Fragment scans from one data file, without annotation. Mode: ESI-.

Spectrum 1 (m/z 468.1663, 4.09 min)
[468.1662,540]
[223.0612,1000]
[175.0274,207]
[136.9880,179]

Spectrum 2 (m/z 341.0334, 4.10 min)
[341.0334,1000]

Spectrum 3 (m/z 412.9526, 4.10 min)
[412.9522,513]
[368.9627,388]
[260.9057,42]
[242.0583,76]
[234.9259,258]
[203.0837,40]
[202.0788,259]
[177.0193,735]
[163.0034,85]
[126.9050,1000]
[108.0218,80]

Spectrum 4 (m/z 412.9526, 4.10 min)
[412.9522,452]
[368.9628,366]
[260.9064,55]
[242.0583,65]
[234.9262,251]
[202.0788,224]
[177.0194,702]
[163.0038,101]
[126.9051,1000]
[108.0218,88]

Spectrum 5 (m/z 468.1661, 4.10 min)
[468.1662,1000]
[223.0612,405]
[175.0275,914]

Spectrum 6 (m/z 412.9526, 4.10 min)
[412.9520,408]
[368.9626,364]
[260.9052,55]
[242.0583,76]
[234.9260,255]
[202.0788,74]
[177.0192,787]
[126.9051,1000]
[108.0217,78]

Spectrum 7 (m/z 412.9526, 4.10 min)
[412.9503,332]
[368.9627,333]
[234.9263,243]
[202.0788,280]
[177.0194,619]
[126.9051,1000]

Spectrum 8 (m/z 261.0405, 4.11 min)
[261.0405,1000]

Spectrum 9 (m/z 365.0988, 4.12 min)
[365.0988,1000]

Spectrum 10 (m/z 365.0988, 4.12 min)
[302.1033,144]
[202.0788,87]
[61.9884,1000]

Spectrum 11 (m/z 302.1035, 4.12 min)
[302.1035,1000]

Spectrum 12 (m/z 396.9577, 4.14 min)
[396.9574,482]
[270.0534,198]
[202.0788,58]
[126.9051,1000]

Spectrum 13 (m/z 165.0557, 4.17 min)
[165.0558,1000]
[164.9849,146]
[164.4877,161]

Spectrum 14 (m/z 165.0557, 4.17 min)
[165.0557,1000]
[164.9846,215]
[164.4876,252]

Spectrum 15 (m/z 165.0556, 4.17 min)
[165.0558,1000]
[164.9850,152]
[164.4877,182]

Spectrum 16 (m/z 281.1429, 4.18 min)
[281.1429,1000]

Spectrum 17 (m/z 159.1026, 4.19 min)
[159.1029,1000]
[113.0974,335]

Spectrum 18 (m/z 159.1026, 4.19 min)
[159.1031,1000]
[113.0975,354]

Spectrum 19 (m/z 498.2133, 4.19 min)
[498.2135,1000]

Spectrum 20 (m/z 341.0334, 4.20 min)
[341.0334,1000]

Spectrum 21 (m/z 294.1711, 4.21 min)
[294.1710,1000]

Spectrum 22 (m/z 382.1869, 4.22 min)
[263.1289,1000]
[219.1389,185]
[202.0788,107]

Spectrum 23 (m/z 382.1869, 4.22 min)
[263.1291,1000]
[219.1391,209]
[176.0353,102]
[175.0275,90]

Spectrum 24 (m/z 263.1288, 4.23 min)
[263.1289,1000]

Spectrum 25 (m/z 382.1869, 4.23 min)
[382.1869,1000]

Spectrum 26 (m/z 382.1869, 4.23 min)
[382.1871,25]
[263.1290,1000]
[251.1300,34]
[219.1391,188]
[202.0788,109]

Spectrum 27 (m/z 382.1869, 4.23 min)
[263.1291,1000]
[219.1391,214]
[202.0788,72]

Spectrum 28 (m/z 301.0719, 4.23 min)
[301.0735,952]
[283.0614,184]
[269.0457,1000]
[259.0806,244]
[225.0558,158]
[202.0788,131]
[165.0558,132]
[135.0089,457]
[109.0296,235]

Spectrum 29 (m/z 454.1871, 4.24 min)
[454.1871,1000]

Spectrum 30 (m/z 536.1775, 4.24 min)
[536.1775,1000]
[521.1932,25]
[520.1907,120]
[519.1873,425]
[517.1833,12]
[516.1876,18]
[512.1591,22]
[511.1552,76]
[510.1616,67]
[509.1584,254]
[506.1585,21]
[474.1852,23]
[473.1816,76]
[470.1822,23]
[456.1927,19]
[455.1903,133]
[454.1871,473]

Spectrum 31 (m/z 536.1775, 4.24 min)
[61.9885,1000]

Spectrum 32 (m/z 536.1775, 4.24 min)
[536.1772,118]
[61.9885,1000]

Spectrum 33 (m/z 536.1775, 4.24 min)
[536.1742,122]
[202.0788,148]
[61.9884,1000]

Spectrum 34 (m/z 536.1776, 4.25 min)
[536.1773,91]
[202.0788,43]
[61.9884,1000]

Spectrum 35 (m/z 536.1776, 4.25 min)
[536.1777,112]
[202.0788,92]
[61.9884,1000]

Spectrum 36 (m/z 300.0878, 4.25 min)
[300.0878,1000]

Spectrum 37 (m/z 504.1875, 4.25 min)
[504.1873,54]
[202.0788,59]
[61.9885,1000]

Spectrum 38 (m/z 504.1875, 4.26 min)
[504.1875,1000]
[488.2007,205]
[487.1974,662]

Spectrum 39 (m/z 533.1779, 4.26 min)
[533.1781,657]
[202.0788,63]
[61.9885,1000]

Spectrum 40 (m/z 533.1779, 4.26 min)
[533.1777,720]
[202.0788,60]
[61.9885,1000]
[59.2427,34]
